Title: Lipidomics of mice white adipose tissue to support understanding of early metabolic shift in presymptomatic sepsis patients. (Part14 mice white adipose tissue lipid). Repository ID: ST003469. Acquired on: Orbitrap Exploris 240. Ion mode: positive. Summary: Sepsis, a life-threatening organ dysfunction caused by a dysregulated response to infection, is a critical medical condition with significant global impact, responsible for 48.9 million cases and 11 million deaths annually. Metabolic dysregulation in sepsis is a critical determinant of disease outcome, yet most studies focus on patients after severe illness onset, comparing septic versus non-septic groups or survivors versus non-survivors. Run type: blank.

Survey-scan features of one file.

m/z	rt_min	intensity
202.180	0.57	1.1e6
226.952	0.57	6.2e5
288.922	0.57	5.8e5
388.254	0.57	4.2e5
432.280	0.57	4.0e5
476.307	0.57	3.9e5
344.228	0.57	3.5e5
520.333	0.57	3.2e5
430.914	0.57	2.7e5
217.105	0.58	1.4e6
215.070	0.58	7.5e5
239.149	0.58	5.0e5
261.131	0.58	4.7e5
283.175	0.58	4.2e5
347.231	0.61	2.4e5
215.125	0.62	6.5e5
218.211	0.63	8.9e6
273.167	0.63	8.7e5
251.185	0.63	5.8e5
262.238	0.63	3.5e5
278.233	0.63	2.5e5
234.206	0.64	1.3e7
219.174	0.64	4.1e6
298.217	0.64	2.4e6
309.227	0.64	8.6e5
331.209	0.64	2.6e5
260.203	0.64	2.4e5
382.280	0.65	2.6e5
226.180	0.65	2.4e5
216.196	0.66	1.1e6
292.264	0.66	9.6e5
232.191	0.66	4.4e5
367.269	0.66	3.4e5
304.263	0.66	2.3e5
442.338	0.67	3.3e5
440.322	0.67	2.8e5
290.269	0.67	2.6e5
246.243	0.68	6.1e6
228.196	0.68	2.5e5
202.217	0.69	2.4e6
